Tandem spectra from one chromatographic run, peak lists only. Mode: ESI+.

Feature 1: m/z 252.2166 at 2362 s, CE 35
138.1604 ; intensité 35
150.9891 ; intensité 62
163.9262 ; intensité 29
192.8487 ; intensité 31
207.0599 ; intensité 1000
211.0235 ; intensité 272
224.1118 ; intensité 39
228.8663 ; intensité 63
234.1073 ; intensité 212
234.9339 ; intensité 67

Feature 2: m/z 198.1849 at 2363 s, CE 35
80.9791 ; intensité 509
82.9626 ; intensité 1000
92.9593 ; intensité 536
95.0288 ; intensité 607
96.9803 ; intensité 946
99.9259 ; intensité 376
107.0106 ; intensité 524
111.0530 ; intensité 330
120.9842 ; intensité 645
180.0419 ; intensité 317

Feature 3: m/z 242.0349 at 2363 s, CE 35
81.0204 ; intensité 68
95.0753 ; intensité 72
109.0319 ; intensité 202
121.0649 ; intensité 77
123.1368 ; intensité 91
135.0697 ; intensité 214
195.9917 ; intensité 87
200.7866 ; intensité 1000
210.2243 ; intensité 70
224.1283 ; intensité 397

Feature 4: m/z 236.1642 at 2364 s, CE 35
150.9922 ; intensité 104
166.0456 ; intensité 1000
180.0811 ; intensité 35
218.0927 ; intensité 12
221.0504 ; intensité 34

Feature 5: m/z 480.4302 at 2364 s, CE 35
374.0213 ; intensité 361
390.1310 ; intensité 695
420.2832 ; intensité 841
421.4074 ; intensité 448
434.2303 ; intensité 989
437.2822 ; intensité 792
439.0132 ; intensité 330
462.3279 ; intensité 1000
470.9389 ; intensité 765
480.4373 ; intensité 758

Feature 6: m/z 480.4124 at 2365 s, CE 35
241.2901 ; intensité 150
372.8514 ; intensité 114
416.7664 ; intensité 422
435.0515 ; intensité 114
438.2861 ; intensité 107
439.0907 ; intensité 165
449.3865 ; intensité 152
462.1099 ; intensité 1000
462.9515 ; intensité 424
465.0563 ; intensité 225

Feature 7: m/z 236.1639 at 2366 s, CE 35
151.0405 ; intensité 88
165.9961 ; intensité 1000
179.9803 ; intensité 34
194.9941 ; intensité 11
217.9966 ; intensité 18
221.0897 ; intensité 33

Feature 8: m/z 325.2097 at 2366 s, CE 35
212.0232 ; intensité 25
213.1249 ; intensité 22
268.1382 ; intensité 441
269.1347 ; intensité 1000
278.8897 ; intensité 47
280.1170 ; intensité 25
283.8632 ; intensité 11
307.1655 ; intensité 42

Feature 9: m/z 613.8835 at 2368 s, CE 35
341.1977 ; intensité 445
358.1837 ; intensité 1000
388.3577 ; intensité 417
411.4388 ; intensité 358
415.9695 ; intensité 211
554.9307 ; intensité 198
568.1230 ; intensité 370
584.6108 ; intensité 183
596.0814 ; intensité 344
605.0872 ; intensité 314

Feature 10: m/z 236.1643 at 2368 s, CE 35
151.0756 ; intensité 89
165.9815 ; intensité 1000
180.0444 ; intensité 32
218.1125 ; intensité 20
221.1264 ; intensité 30

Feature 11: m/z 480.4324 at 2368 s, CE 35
359.2025 ; intensité 632
381.4233 ; intensité 381
391.9308 ; intensité 459
436.0744 ; intensité 902
438.9150 ; intensité 718
449.8911 ; intensité 755
452.7514 ; intensité 384
453.4413 ; intensité 495
461.8238 ; intensité 968
462.8200 ; intensité 1000

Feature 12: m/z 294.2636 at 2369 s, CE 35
114.9718 ; intensité 18
172.9821 ; intensité 10
236.2049 ; intensité 11
248.9518 ; intensité 1000
252.8767 ; intensité 25
276.1404 ; intensité 56
276.9556 ; intensité 24

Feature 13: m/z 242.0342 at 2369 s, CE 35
120.8713 ; intensité 75
129.8757 ; intensité 57
135.1587 ; intensité 167
183.0355 ; intensité 70
185.1544 ; intensité 54
195.9612 ; intensité 76
200.8269 ; intensité 1000
205.0954 ; intensité 102
223.1674 ; intensité 295
224.2435 ; intensité 310

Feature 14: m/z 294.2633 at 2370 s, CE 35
173.0303 ; intensité 21
231.0748 ; intensité 19
249.0298 ; intensité 1000
252.0911 ; intensité 21
252.9327 ; intensité 26
259.0952 ; intensité 20
276.0732 ; intensité 59
276.8638 ; intensité 15

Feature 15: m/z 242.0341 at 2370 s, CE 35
81.0453 ; intensité 41
83.1047 ; intensité 57
122.8637 ; intensité 52
134.9149 ; intensité 42
185.0738 ; intensité 46
200.8289 ; intensité 1000
205.0265 ; intensité 60
223.1313 ; intensité 265
224.2755 ; intensité 221
225.2221 ; intensité 113

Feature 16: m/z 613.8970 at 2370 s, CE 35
298.3423 ; intensité 407
342.2089 ; intensité 378
354.7025 ; intensité 150
428.2507 ; intensité 378
501.2880 ; intensité 150
559.8669 ; intensité 482
590.7132 ; intensité 498
595.6701 ; intensité 1000
596.4001 ; intensité 364

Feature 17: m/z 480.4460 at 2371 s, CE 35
371.1325 ; intensité 546
408.8731 ; intensité 531
421.0861 ; intensité 487
434.2643 ; intensité 710
435.0103 ; intensité 577
439.9838 ; intensité 652
445.0893 ; intensité 1000
461.5059 ; intensité 916
462.1963 ; intensité 572
462.9187 ; intensité 487

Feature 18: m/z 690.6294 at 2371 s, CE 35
501.1009 ; intensité 1000
582.6520 ; intensité 411
594.0289 ; intensité 444
644.0330 ; intensité 572
645.2099 ; intensité 797
672.5309 ; intensité 477

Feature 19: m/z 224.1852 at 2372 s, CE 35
178.0902 ; intensité 28
179.9843 ; intensité 16
182.9680 ; intensité 840
200.8671 ; intensité 29
206.1394 ; intensité 65
207.0516 ; intensité 1000
208.0855 ; intensité 95
210.0181 ; intensité 10

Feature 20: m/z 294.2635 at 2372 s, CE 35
172.9668 ; intensité 16
213.9141 ; intensité 13
230.8548 ; intensité 28
247.1397 ; intensité 11
248.9821 ; intensité 1000
249.9053 ; intensité 19
252.9207 ; intensité 33
253.8890 ; intensité 15
276.1617 ; intensité 74
277.1915 ; intensité 25

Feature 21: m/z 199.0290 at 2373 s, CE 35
68.9194 ; intensité 453
82.9283 ; intensité 1000
92.9919 ; intensité 441
94.9622 ; intensité 519
96.9786 ; intensité 697
107.0325 ; intensité 644
111.0014 ; intensité 533
120.9584 ; intensité 565
157.9916 ; intensité 808
181.1655 ; intensité 408

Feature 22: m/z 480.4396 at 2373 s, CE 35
212.9862 ; intensité 222
296.8852 ; intensité 360
391.8947 ; intensité 254
421.2941 ; intensité 240
436.0053 ; intensité 375
450.1519 ; intensité 512
455.5564 ; intensité 250
461.0691 ; intensité 477
461.8454 ; intensité 453
462.7421 ; intensité 1000

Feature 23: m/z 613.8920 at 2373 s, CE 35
358.0910 ; intensité 186
453.7662 ; intensité 541
515.5914 ; intensité 126
555.5595 ; intensité 170
568.1172 ; intensité 1000
570.2457 ; intensité 579
573.2094 ; intensité 784
575.7855 ; intensité 200
579.2527 ; intensité 658
583.8509 ; intensité 229

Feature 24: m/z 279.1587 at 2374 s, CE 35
132.8961 ; intensité 29
148.9752 ; intensité 360
166.9552 ; intensité 54
204.8277 ; intensité 1000
222.9969 ; intensité 23
233.0438 ; intensité 31
235.0033 ; intensité 40
238.0201 ; intensité 28
255.7214 ; intensité 28
261.0704 ; intensité 174

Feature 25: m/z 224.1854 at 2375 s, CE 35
165.0311 ; intensité 15
174.0912 ; intensité 12
178.0695 ; intensité 37
182.8900 ; intensité 779
192.8931 ; intensité 30
196.1394 ; intensité 11
200.7887 ; intensité 38
207.0156 ; intensité 1000
208.0522 ; intensité 83

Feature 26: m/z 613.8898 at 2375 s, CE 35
357.9932 ; intensité 438
480.1879 ; intensité 720
481.3339 ; intensité 1000
538.2952 ; intensité 298
555.1948 ; intensité 334
557.0988 ; intensité 334
575.9128 ; intensité 509
577.9590 ; intensité 783
595.4864 ; intensité 300
598.5394 ; intensité 748

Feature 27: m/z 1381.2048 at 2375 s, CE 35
1221.7720 ; intensité 1000

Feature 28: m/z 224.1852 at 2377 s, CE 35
165.0037 ; intensité 23
178.0747 ; intensité 16
179.0137 ; intensité 12
182.9550 ; intensité 806
192.9464 ; intensité 31
200.8236 ; intensité 43
206.0180 ; intensité 50
207.0668 ; intensité 1000
208.0867 ; intensité 93

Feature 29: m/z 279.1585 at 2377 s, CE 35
94.8812 ; intensité 20
148.9748 ; intensité 281
167.0017 ; intensité 71
200.9843 ; intensité 38
204.8542 ; intensité 1000
221.2242 ; intensité 52
233.0978 ; intensité 25
235.2911 ; intensité 15
243.1920 ; intensité 29
260.9994 ; intensité 104

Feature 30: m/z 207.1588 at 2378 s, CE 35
89.0105 ; intensité 206
100.9120 ; intensité 23
107.0204 ; intensité 31
118.9655 ; intensité 23
133.0376 ; intensité 571
145.0306 ; intensité 349
151.0390 ; intensité 1000
166.0057 ; intensité 24
178.8977 ; intensité 22
189.2079 ; intensité 66

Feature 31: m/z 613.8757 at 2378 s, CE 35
358.1959 ; intensité 951
435.8251 ; intensité 639
488.6627 ; intensité 430
506.3162 ; intensité 662
518.4594 ; intensité 715
541.7654 ; intensité 509
571.9727 ; intensité 712
577.8891 ; intensité 987
595.2661 ; intensité 529
597.4455 ; intensité 1000

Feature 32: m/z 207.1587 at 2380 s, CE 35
89.0095 ; intensité 217
101.0056 ; intensité 20
119.0575 ; intensité 25
123.0788 ; intensité 23
132.9708 ; intensité 485
145.0470 ; intensité 330
150.9809 ; intensité 1000
166.0228 ; intensité 31
179.0662 ; intensité 30
189.1295 ; intensité 102

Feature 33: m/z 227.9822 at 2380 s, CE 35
109.1112 ; intensité 18
134.9774 ; intensité 23
170.0612 ; intensité 27
182.0485 ; intensité 25
186.8453 ; intensité 1000
193.0980 ; intensité 19
199.9473 ; intensité 19
209.1546 ; intensité 76
210.0724 ; intensité 99
210.9729 ; intensité 39

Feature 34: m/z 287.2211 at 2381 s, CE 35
110.9276 ; intensité 146
175.0262 ; intensité 450
187.0923 ; intensité 179
222.9913 ; intensité 189
225.0611 ; intensité 517
228.1130 ; intensité 157
242.1112 ; intensité 163
255.0278 ; intensité 196
268.9817 ; intensité 1000
270.2009 ; intensité 417

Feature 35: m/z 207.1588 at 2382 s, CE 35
89.0083 ; intensité 238
101.0403 ; intensité 21
107.0539 ; intensité 17
119.0357 ; intensité 22
123.1410 ; intensité 14
132.9804 ; intensité 480
145.1217 ; intensité 256
150.9909 ; intensité 1000
166.0029 ; intensité 16
188.9911 ; intensité 86

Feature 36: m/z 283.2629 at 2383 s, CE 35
94.9866 ; intensité 164
109.0923 ; intensité 121
121.1389 ; intensité 112
135.0826 ; intensité 151
149.0731 ; intensité 121
241.2435 ; intensité 78
247.2236 ; intensité 370
265.1355 ; intensité 1000
266.1404 ; intensité 67
267.1318 ; intensité 68

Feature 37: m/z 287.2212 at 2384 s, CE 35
133.1533 ; intensité 168
174.8074 ; intensité 826
177.0211 ; intensité 246
223.0614 ; intensité 187
225.1025 ; intensité 269
227.1568 ; intensité 274
243.1167 ; intensité 194
245.9571 ; intensité 198
269.2316 ; intensité 1000
270.0498 ; intensité 308

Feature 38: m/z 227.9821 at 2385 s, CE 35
81.0711 ; intensité 17
134.8216 ; intensité 26
139.1508 ; intensité 21
168.9016 ; intensité 26
182.0202 ; intensité 42
186.8508 ; intensité 1000
190.9202 ; intensité 16
209.1660 ; intensité 93
210.0216 ; intensité 89
210.9869 ; intensité 16

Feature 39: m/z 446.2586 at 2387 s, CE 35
191.0999 ; intensité 11
235.1805 ; intensité 16
341.0375 ; intensité 11
371.9780 ; intensité 10
383.2146 ; intensité 12
391.1422 ; intensité 13
404.7738 ; intensité 25
411.1347 ; intensité 46
429.1302 ; intensité 1000
430.0079 ; intensité 18

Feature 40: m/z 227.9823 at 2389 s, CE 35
165.1069 ; intensité 14
169.0695 ; intensité 27
170.0444 ; intensité 11
181.0887 ; intensité 12
182.0272 ; intensité 14
186.9188 ; intensité 1000
209.0665 ; intensité 49
210.0791 ; intensité 60
210.9815 ; intensité 24

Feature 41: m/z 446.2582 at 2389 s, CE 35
322.8511 ; intensité 11
382.8512 ; intensité 12
410.7268 ; intensité 43
411.3319 ; intensité 19
429.1407 ; intensité 1000
430.1809 ; intensité 19

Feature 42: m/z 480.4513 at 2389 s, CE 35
292.1625 ; intensité 693
322.0815 ; intensité 666
383.3119 ; intensité 504
393.0642 ; intensité 480
439.7212 ; intensité 636
442.0800 ; intensité 646
444.3799 ; intensité 663
453.8415 ; intensité 455
461.9473 ; intensité 1000
463.3681 ; intensité 595

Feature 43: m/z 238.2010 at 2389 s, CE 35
165.8626 ; intensité 29
166.9804 ; intensité 30
168.0657 ; intensité 38
193.0420 ; intensité 1000
196.1795 ; intensité 43
196.9732 ; intensité 51
207.1363 ; intensité 40
220.2227 ; intensité 79
220.9858 ; intensité 64
221.8998 ; intensité 19

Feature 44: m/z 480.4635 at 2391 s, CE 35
263.1703 ; intensité 158
287.2310 ; intensité 281
392.3047 ; intensité 145
400.1421 ; intensité 293
400.8824 ; intensité 157
434.1178 ; intensité 342
435.1649 ; intensité 197
462.1866 ; intensité 1000
463.2573 ; intensité 958
471.3793 ; intensité 291

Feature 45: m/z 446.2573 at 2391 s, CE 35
265.1920 ; intensité 10
400.2574 ; intensité 10
405.0233 ; intensité 14
411.1338 ; intensité 42
429.1460 ; intensité 1000
429.9736 ; intensité 30
437.2236 ; intensité 17

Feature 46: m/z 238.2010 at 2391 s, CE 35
165.8487 ; intensité 18
167.1319 ; intensité 19
168.0903 ; intensité 32
179.0119 ; intensité 25
192.9855 ; intensité 1000
196.8858 ; intensité 33
201.9578 ; intensité 15
207.2478 ; intensité 77
211.0891 ; intensité 11
220.0627 ; intensité 88

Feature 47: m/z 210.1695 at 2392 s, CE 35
123.9348 ; intensité 17
149.9041 ; intensité 16
150.9301 ; intensité 31
167.9981 ; intensité 113
168.9011 ; intensité 153
181.1437 ; intensité 16
182.1389 ; intensité 24
192.8351 ; intensité 1000
193.8169 ; intensité 40
199.1528 ; intensité 13

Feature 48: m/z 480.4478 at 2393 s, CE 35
181.2221 ; intensité 175
334.1912 ; intensité 253
335.8644 ; intensité 276
381.7646 ; intensité 141
394.0098 ; intensité 438
417.4561 ; intensité 247
443.8692 ; intensité 1000
445.3027 ; intensité 265
451.8758 ; intensité 399
465.8358 ; intensité 164

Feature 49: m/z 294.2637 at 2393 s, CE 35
172.8949 ; intensité 34
231.1101 ; intensité 32
249.0504 ; intensité 1000
252.8977 ; intensité 53
257.8950 ; intensité 12
259.0255 ; intensité 32
276.1166 ; intensité 48
276.9471 ; intensité 35
279.3227 ; intensité 13

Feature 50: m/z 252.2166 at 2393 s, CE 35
150.9161 ; intensité 22
194.0237 ; intensité 33
207.1435 ; intensité 1000
209.9563 ; intensité 22
210.9694 ; intensité 280
217.0114 ; intensité 26
224.1187 ; intensité 31
229.0107 ; intensité 73
234.1250 ; intensité 163
235.0003 ; intensité 73

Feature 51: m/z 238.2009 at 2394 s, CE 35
87.9859 ; intensité 17
167.0257 ; intensité 15
187.7941 ; intensité 12
192.9808 ; intensité 1000
195.8680 ; intensité 11
196.9096 ; intensité 52
207.1226 ; intensité 46
220.0426 ; intensité 64
221.1099 ; intensité 23
222.9905 ; intensité 20

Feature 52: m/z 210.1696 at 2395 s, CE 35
136.9757 ; intensité 39
148.9318 ; intensité 18
167.8858 ; intensité 202
168.9595 ; intensité 229
175.0197 ; intensité 28
181.1244 ; intensité 45
186.9953 ; intensité 23
192.0095 ; intensité 103
193.0527 ; intensité 1000
198.0153 ; intensité 23

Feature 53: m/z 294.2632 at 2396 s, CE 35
159.9226 ; intensité 11
172.9398 ; intensité 17
220.0935 ; intensité 10
231.1180 ; intensité 18
249.0940 ; intensité 1000
252.9486 ; intensité 12
266.1949 ; intensité 14
275.9326 ; intensité 46
276.8920 ; intensité 35

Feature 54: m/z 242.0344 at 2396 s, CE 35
81.0194 ; intensité 93
123.0918 ; intensité 115
135.0834 ; intensité 118
148.8635 ; intensité 97
199.0623 ; intensité 111
200.9701 ; intensité 1000
205.0535 ; intensité 86
223.1157 ; intensité 210
224.2301 ; intensité 637
225.1390 ; intensité 101

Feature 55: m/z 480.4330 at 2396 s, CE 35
239.2787 ; intensité 354
368.7341 ; intensité 237
386.3281 ; intensité 226
416.6571 ; intensité 140
434.6985 ; intensité 138
439.9316 ; intensité 1000
444.0323 ; intensité 533
457.7848 ; intensité 649
462.0763 ; intensité 638
463.2246 ; intensité 708

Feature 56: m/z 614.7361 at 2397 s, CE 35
367.4552 ; intensité 1000
514.2092 ; intensité 413
579.0018 ; intensité 519
589.2197 ; intensité 648
599.6948 ; intensité 266

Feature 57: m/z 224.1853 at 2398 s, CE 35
154.0638 ; intensité 20
165.0148 ; intensité 17
177.9521 ; intensité 31
180.0482 ; intensité 12
182.7870 ; intensité 725
193.0144 ; intensité 59
200.8609 ; intensité 32
204.0259 ; intensité 16
206.9973 ; intensité 1000
208.1239 ; intensité 70

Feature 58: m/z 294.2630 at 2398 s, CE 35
173.0086 ; intensité 20
249.0263 ; intensité 1000
252.8625 ; intensité 18
276.0980 ; intensité 53
277.0018 ; intensité 20

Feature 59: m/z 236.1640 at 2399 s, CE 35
151.0385 ; intensité 100
166.0274 ; intensité 1000
180.1964 ; intensité 23
218.2746 ; intensité 32
221.1954 ; intensité 28

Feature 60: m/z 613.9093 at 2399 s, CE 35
460.8079 ; intensité 316
561.5650 ; intensité 1000
567.9943 ; intensité 461
582.6396 ; intensité 259
584.1752 ; intensité 559
595.4592 ; intensité 414

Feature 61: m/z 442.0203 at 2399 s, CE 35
201.1746 ; intensité 275
314.9907 ; intensité 272
367.9747 ; intensité 1000
379.3846 ; intensité 384
382.9185 ; intensité 656
385.8141 ; intensité 302
399.0199 ; intensité 288
401.1953 ; intensité 386
422.8522 ; intensité 602
423.9413 ; intensité 879

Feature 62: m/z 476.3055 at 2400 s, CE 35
353.1165 ; intensité 12
371.1700 ; intensité 14
415.3240 ; intensité 16
459.1879 ; intensité 1000

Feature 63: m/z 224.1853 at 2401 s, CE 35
164.8475 ; intensité 14
172.1061 ; intensité 10
179.8317 ; intensité 17
182.9428 ; intensité 842
193.0456 ; intensité 71
195.9805 ; intensité 10
206.0410 ; intensité 36
207.0811 ; intensité 1000
207.9802 ; intensité 63

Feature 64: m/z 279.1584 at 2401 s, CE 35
149.0154 ; intensité 355
167.0072 ; intensité 91
201.0489 ; intensité 44
204.7602 ; intensité 1000
221.1962 ; intensité 29
232.9987 ; intensité 46
234.8129 ; intensité 26
237.1560 ; intensité 24
243.2799 ; intensité 48
261.2094 ; intensité 142

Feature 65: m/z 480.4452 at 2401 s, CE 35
265.3179 ; intensité 726
401.4746 ; intensité 443
416.2744 ; intensité 480
427.0613 ; intensité 492
433.8992 ; intensité 432
434.5092 ; intensité 699
436.5345 ; intensité 437
438.9799 ; intensité 739
462.1158 ; intensité 1000
463.1059 ; intensité 818

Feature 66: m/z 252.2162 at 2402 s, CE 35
151.1090 ; intensité 40
173.0128 ; intensité 18
194.0392 ; intensité 32
195.1479 ; intensité 25
207.1250 ; intensité 1000
211.0533 ; intensité 401
219.9611 ; intensité 21
224.2556 ; intensité 16
234.1070 ; intensité 182
235.2664 ; intensité 17

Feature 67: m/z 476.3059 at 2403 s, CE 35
309.0810 ; intensité 11
353.0884 ; intensité 12
441.1720 ; intensité 10
459.2069 ; intensité 1000

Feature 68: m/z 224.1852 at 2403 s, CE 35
165.0071 ; intensité 35
177.9782 ; intensité 24
181.8953 ; intensité 30
182.9419 ; intensité 678
193.0256 ; intensité 46
200.8265 ; intensité 43
203.9461 ; intensité 12
207.0145 ; intensité 1000
208.0944 ; intensité 74

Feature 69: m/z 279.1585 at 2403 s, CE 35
94.9555 ; intensité 17
148.9773 ; intensité 281
166.9915 ; intensité 48
201.0587 ; intensité 27
204.8185 ; intensité 1000
221.2320 ; intensité 21
222.9572 ; intensité 20
233.1868 ; intensité 22
237.2383 ; intensité 19
261.1413 ; intensité 141

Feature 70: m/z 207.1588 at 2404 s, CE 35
88.9885 ; intensité 237
118.9608 ; intensité 25
123.0122 ; intensité 23
130.9132 ; intensité 14
133.0070 ; intensité 508
145.0052 ; intensité 302
151.0233 ; intensité 1000
165.8950 ; intensité 17
189.0526 ; intensité 111
190.9743 ; intensité 21

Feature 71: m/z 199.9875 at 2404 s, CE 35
82.9622 ; intensité 28
84.0513 ; intensité 13
108.0364 ; intensité 22
111.0414 ; intensité 23
112.0759 ; intensité 16
121.9790 ; intensité 13
158.9351 ; intensité 1000
181.1480 ; intensité 21
182.1092 ; intensité 44
182.9943 ; intensité 11

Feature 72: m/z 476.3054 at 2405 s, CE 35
309.1191 ; intensité 12
371.2391 ; intensité 11
459.1926 ; intensité 1000

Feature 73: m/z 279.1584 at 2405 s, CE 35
148.9391 ; intensité 252
167.0017 ; intensité 32
201.1154 ; intensité 25
204.7951 ; intensité 1000
219.2535 ; intensité 23
219.9566 ; intensité 32
222.8408 ; intensité 38
233.1342 ; intensité 27
251.2217 ; intensité 32
261.0744 ; intensité 103

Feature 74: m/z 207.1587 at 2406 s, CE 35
89.0006 ; intensité 228
109.1257 ; intensité 22
123.0443 ; intensité 20
133.0259 ; intensité 471
145.0777 ; intensité 332
149.0576 ; intensité 20
150.9730 ; intensité 1000
165.8844 ; intensité 25
179.0259 ; intensité 18
189.0694 ; intensité 67

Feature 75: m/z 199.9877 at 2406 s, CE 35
82.9495 ; intensité 23
83.9798 ; intensité 14
95.8730 ; intensité 14
111.1177 ; intensité 23
112.1079 ; intensité 13
122.1381 ; intensité 17
158.9210 ; intensité 1000
181.0379 ; intensité 11
182.0323 ; intensité 37
183.0127 ; intensité 15

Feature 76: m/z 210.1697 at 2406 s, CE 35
126.9059 ; intensité 34
134.0785 ; intensité 54
147.9982 ; intensité 31
164.2096 ; intensité 73
165.1721 ; intensité 53
168.9917 ; intensité 409
181.0236 ; intensité 33
186.8868 ; intensité 84
188.9548 ; intensité 28
193.0567 ; intensité 1000

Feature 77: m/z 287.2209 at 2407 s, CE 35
174.9122 ; intensité 282
177.0590 ; intensité 259
222.9984 ; intensité 206
224.9312 ; intensité 380
242.2265 ; intensité 134
245.7964 ; intensité 258
250.9212 ; intensité 286
263.1779 ; intensité 127
269.0658 ; intensité 1000
270.0243 ; intensité 156

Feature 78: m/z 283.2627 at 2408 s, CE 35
94.8751 ; intensité 166
109.0213 ; intensité 143
121.0822 ; intensité 80
122.9854 ; intensité 70
135.0480 ; intensité 132
149.0883 ; intensité 228
163.1258 ; intensité 71
177.1265 ; intensité 74
247.2233 ; intensité 623
265.2071 ; intensité 1000

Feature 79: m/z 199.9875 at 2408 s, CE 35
82.9391 ; intensité 19
93.9975 ; intensité 16
95.9530 ; intensité 13
97.0331 ; intensité 19
98.0224 ; intensité 14
110.9790 ; intensité 21
112.0331 ; intensité 11
158.8467 ; intensité 1000
181.0294 ; intensité 17
182.1320 ; intensité 46

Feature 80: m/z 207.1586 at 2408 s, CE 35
88.9488 ; intensité 185
123.0240 ; intensité 32
133.0356 ; intensité 465
145.0513 ; intensité 251
150.9964 ; intensité 1000
160.8856 ; intensité 30
163.1669 ; intensité 17
164.9504 ; intensité 22
165.9573 ; intensité 29
189.1398 ; intensité 53

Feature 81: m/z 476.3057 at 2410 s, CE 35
354.2106 ; intensité 16
435.9615 ; intensité 14
459.5208 ; intensité 121
460.3415 ; intensité 1000

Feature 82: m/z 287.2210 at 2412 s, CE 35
163.2078 ; intensité 216
174.9637 ; intensité 800
177.0588 ; intensité 320
198.9983 ; intensité 251
224.7970 ; intensité 424
245.9811 ; intensité 204
259.1224 ; intensité 238
269.1257 ; intensité 1000
270.0656 ; intensité 250
278.3258 ; intensité 211

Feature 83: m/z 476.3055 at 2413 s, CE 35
266.0751 ; intensité 22
309.2164 ; intensité 17
440.4561 ; intensité 16
441.4671 ; intensité 12
456.9953 ; intensité 14
460.2739 ; intensité 1000
466.8311 ; intensité 13

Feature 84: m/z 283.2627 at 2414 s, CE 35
95.0557 ; intensité 244
109.0686 ; intensité 95
121.0495 ; intensité 190
135.0178 ; intensité 125
149.0471 ; intensité 147
163.1163 ; intensité 109
177.1167 ; intensité 91
191.0704 ; intensité 89
247.2505 ; intensité 497
265.2297 ; intensité 1000

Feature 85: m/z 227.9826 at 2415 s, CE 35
169.0192 ; intensité 27
170.0953 ; intensité 34
180.8895 ; intensité 19
181.9979 ; intensité 13
186.9072 ; intensité 1000
191.1796 ; intensité 15
209.1560 ; intensité 89
210.0839 ; intensité 118
211.1261 ; intensité 27
227.9809 ; intensité 17

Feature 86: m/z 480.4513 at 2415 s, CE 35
253.1481 ; intensité 246
336.0620 ; intensité 712
367.8651 ; intensité 196
407.9014 ; intensité 149
420.2881 ; intensité 183
433.8589 ; intensité 307
438.9868 ; intensité 488
439.8862 ; intensité 220
461.8459 ; intensité 1000
463.2387 ; intensité 236

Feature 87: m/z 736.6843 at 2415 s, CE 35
271.0862 ; intensité 248
355.4250 ; intensité 281
664.3732 ; intensité 779
674.4409 ; intensité 191
690.5696 ; intensité 286
718.0683 ; intensité 1000
718.9879 ; intensité 194

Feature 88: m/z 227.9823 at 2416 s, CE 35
169.1020 ; intensité 35
170.0739 ; intensité 47
186.9179 ; intensité 1000
191.1176 ; intensité 21
191.9055 ; intensité 13
193.0720 ; intensité 17
200.1867 ; intensité 11
209.0387 ; intensité 58
210.0142 ; intensité 77
211.2276 ; intensité 12

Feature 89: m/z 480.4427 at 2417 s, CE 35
229.1319 ; intensité 445
356.2358 ; intensité 538
391.2253 ; intensité 263
421.2929 ; intensité 626
428.0609 ; intensité 313
434.6934 ; intensité 295
436.6800 ; intensité 746
439.3902 ; intensité 312
462.9750 ; intensité 1000
464.3556 ; intensité 662

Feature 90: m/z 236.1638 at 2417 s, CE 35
151.0905 ; intensité 80
166.0094 ; intensité 1000
179.2197 ; intensité 13
180.1850 ; intensité 24
218.1252 ; intensité 12
221.0701 ; intensité 33

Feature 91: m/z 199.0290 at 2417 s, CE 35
69.0072 ; intensité 531
80.9759 ; intensité 556
95.0396 ; intensité 538
96.9611 ; intensité 1000
107.0364 ; intensité 602
111.0313 ; intensité 785
121.0448 ; intensité 520
157.9714 ; intensité 833
163.1369 ; intensité 372
181.0662 ; intensité 545

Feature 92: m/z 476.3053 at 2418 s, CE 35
344.9805 ; intensité 33
392.0320 ; intensité 12
435.7789 ; intensité 19
447.2158 ; intensité 11
460.2397 ; intensité 1000
464.4051 ; intensité 15

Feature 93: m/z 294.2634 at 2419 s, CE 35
172.9802 ; intensité 21
231.0139 ; intensité 20
248.9658 ; intensité 1000
253.0389 ; intensité 17
276.0997 ; intensité 47
277.0404 ; intensité 15

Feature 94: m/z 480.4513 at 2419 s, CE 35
385.1337 ; intensité 361
391.9573 ; intensité 320
398.6524 ; intensité 920
400.0607 ; intensité 536
401.0329 ; intensité 340
427.1781 ; intensité 303
444.1262 ; intensité 339
456.8538 ; intensité 1000
461.9467 ; intensité 416
462.6749 ; intensité 284

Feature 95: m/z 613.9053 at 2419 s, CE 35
358.1013 ; intensité 432
407.4278 ; intensité 748
481.4148 ; intensité 934
509.7825 ; intensité 967
516.0831 ; intensité 1000
543.2106 ; intensité 556
575.7332 ; intensité 435
577.9333 ; intensité 903
596.0145 ; intensité 558

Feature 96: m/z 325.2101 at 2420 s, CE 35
211.9415 ; intensité 24
213.1093 ; intensité 11
268.1802 ; intensité 535
269.1243 ; intensité 1000
278.8440 ; intensité 42
279.9738 ; intensité 23
283.0540 ; intensité 12
307.1401 ; intensité 27

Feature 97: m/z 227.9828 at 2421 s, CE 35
163.0880 ; intensité 20
164.0717 ; intensité 24
169.1229 ; intensité 66
169.9110 ; intensité 27
186.9176 ; intensité 1000
191.1195 ; intensité 42
193.1018 ; intensité 20
209.1252 ; intensité 61
210.0275 ; intensité 108
211.0616 ; intensité 38

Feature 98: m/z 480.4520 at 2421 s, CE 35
210.7583 ; intensité 264
251.1373 ; intensité 156
345.2254 ; intensité 220
402.3932 ; intensité 323
406.9384 ; intensité 157
419.2756 ; intensité 189
420.0287 ; intensité 211
444.9802 ; intensité 269
462.3680 ; intensité 1000
463.4519 ; intensité 192

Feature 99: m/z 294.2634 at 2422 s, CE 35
231.0973 ; intensité 23
249.0811 ; intensité 1000
252.9772 ; intensité 18
276.0840 ; intensité 49
277.0014 ; intensité 32

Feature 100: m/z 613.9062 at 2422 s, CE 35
231.2662 ; intensité 244
517.0770 ; intensité 303
548.2740 ; intensité 172
570.6392 ; intensité 259
596.1401 ; intensité 1000

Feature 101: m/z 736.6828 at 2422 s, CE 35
565.2010 ; intensité 629
602.1764 ; intensité 1000
615.9249 ; intensité 630
673.9481 ; intensité 293
690.0458 ; intensité 527
691.1940 ; intensité 729
709.4637 ; intensité 692
718.5285 ; intensité 259

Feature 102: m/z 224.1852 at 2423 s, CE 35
154.0297 ; intensité 11
164.8738 ; intensité 19
178.0257 ; intensité 43
180.0865 ; intensité 18
182.8419 ; intensité 864
193.0617 ; intensité 25
200.8241 ; intensité 33
207.1670 ; intensité 1000
208.1738 ; intensité 83

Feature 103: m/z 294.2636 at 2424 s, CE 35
173.1221 ; intensité 36
230.9867 ; intensité 51
249.0939 ; intensité 1000
252.9583 ; intensité 50
258.9865 ; intensité 13
276.2666 ; intensité 79
277.1380 ; intensité 20

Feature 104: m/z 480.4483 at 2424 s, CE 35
164.9913 ; intensité 297
337.3567 ; intensité 348
359.1243 ; intensité 333
375.0719 ; intensité 293
416.0736 ; intensité 307
418.0874 ; intensité 536
435.2300 ; intensité 858
444.1926 ; intensité 607
462.1648 ; intensité 1000
463.4560 ; intensité 625

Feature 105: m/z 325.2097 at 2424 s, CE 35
212.0621 ; intensité 17
213.0723 ; intensité 25
267.0302 ; intensité 19
268.1835 ; intensité 322
269.1513 ; intensité 1000
278.8659 ; intensité 34
280.1127 ; intensité 13
283.1377 ; intensité 11
283.9863 ; intensité 15
307.1388 ; intensité 40

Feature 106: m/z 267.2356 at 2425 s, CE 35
94.9173 ; intensité 83
109.0741 ; intensité 88
111.0686 ; intensité 135
209.1555 ; intensité 391
210.8837 ; intensité 84
225.9375 ; intensité 101
234.9604 ; intensité 266
249.1810 ; intensité 1000
250.1493 ; intensité 234
251.0660 ; intensité 149

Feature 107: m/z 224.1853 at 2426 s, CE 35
164.8403 ; intensité 16
172.1689 ; intensité 11
178.0767 ; intensité 32
179.0463 ; intensité 14
182.9257 ; intensité 808
200.7908 ; intensité 48
206.1491 ; intensité 53
207.1106 ; intensité 1000
208.1082 ; intensité 57
210.2235 ; intensité 11

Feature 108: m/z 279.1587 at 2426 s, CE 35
145.1599 ; intensité 23
146.8198 ; intensité 20
148.9635 ; intensité 269
166.9391 ; intensité 58
200.9603 ; intensité 23
204.7679 ; intensité 1000
233.0867 ; intensité 30
237.2863 ; intensité 36
242.9780 ; intensité 40
261.0043 ; intensité 133

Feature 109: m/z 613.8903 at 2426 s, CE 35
324.3555 ; intensité 488
381.3084 ; intensité 378
480.7866 ; intensité 957
540.0541 ; intensité 548
567.6414 ; intensité 1000
573.8508 ; intensité 983
594.2787 ; intensité 323
597.1279 ; intensité 625

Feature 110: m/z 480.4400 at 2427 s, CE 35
198.1713 ; intensité 184
285.1089 ; intensité 224
316.0997 ; intensité 277
345.3983 ; intensité 177
349.1439 ; intensité 324
363.2486 ; intensité 412
377.9528 ; intensité 290
435.0345 ; intensité 464
462.5155 ; intensité 1000
463.2669 ; intensité 315

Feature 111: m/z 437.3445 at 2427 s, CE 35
280.0356 ; intensité 32
315.6661 ; intensité 19
378.1010 ; intensité 53
391.9022 ; intensité 1000
392.7135 ; intensité 21
393.6936 ; intensité 15
397.2282 ; intensité 17
413.9256 ; intensité 74
419.3576 ; intensité 60
420.4335 ; intensité 15

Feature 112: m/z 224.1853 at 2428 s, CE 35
165.0338 ; intensité 28
172.0420 ; intensité 11
178.0505 ; intensité 19
182.8985 ; intensité 753
193.0086 ; intensité 23
207.0039 ; intensité 1000
207.9332 ; intensité 64
215.2100 ; intensité 12

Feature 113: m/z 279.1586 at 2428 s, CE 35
148.9768 ; intensité 275
166.8563 ; intensité 34
204.1275 ; intensité 94
204.8263 ; intensité 1000
233.0656 ; intensité 30
237.1835 ; intensité 47
237.9261 ; intensité 43
243.0993 ; intensité 88
251.0431 ; intensité 35
261.1909 ; intensité 118

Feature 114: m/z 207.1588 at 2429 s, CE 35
89.0154 ; intensité 164
107.0401 ; intensité 20
123.0001 ; intensité 30
133.0138 ; intensité 562
145.0510 ; intensité 277
150.9818 ; intensité 1000
161.0159 ; intensité 21
163.1801 ; intensité 22
166.0956 ; intensité 18
189.1783 ; intensité 132

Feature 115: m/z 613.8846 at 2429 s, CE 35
290.7711 ; intensité 442
303.0875 ; intensité 442
526.9579 ; intensité 555
541.8805 ; intensité 700
553.1213 ; intensité 440
569.2175 ; intensité 402
585.9570 ; intensité 1000
606.3995 ; intensité 366

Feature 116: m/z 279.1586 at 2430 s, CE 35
148.9648 ; intensité 185
167.0482 ; intensité 40
169.0755 ; intensité 19
203.1119 ; intensité 19
204.8152 ; intensité 1000
221.1208 ; intensité 39
223.0377 ; intensité 27
234.0509 ; intensité 13
243.2133 ; intensité 26
261.2249 ; intensité 120

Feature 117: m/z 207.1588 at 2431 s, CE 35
88.9261 ; intensité 193
107.0203 ; intensité 23
119.0896 ; intensité 18
132.9125 ; intensité 458
145.0897 ; intensité 330
150.9816 ; intensité 1000
160.9487 ; intensité 18
165.8613 ; intensité 44
179.0001 ; intensité 11
189.1497 ; intensité 91

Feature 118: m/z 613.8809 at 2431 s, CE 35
269.1658 ; intensité 221
276.2361 ; intensité 188
357.2769 ; intensité 301
359.0909 ; intensité 254
567.9742 ; intensité 273
577.3288 ; intensité 333
578.5184 ; intensité 1000
596.3699 ; intensité 251
598.7801 ; intensité 542

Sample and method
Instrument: LTQ-FT (Thermo Fisher Scientific)
Sample: blank or medium control
Project: LC-MS analysis of parsley
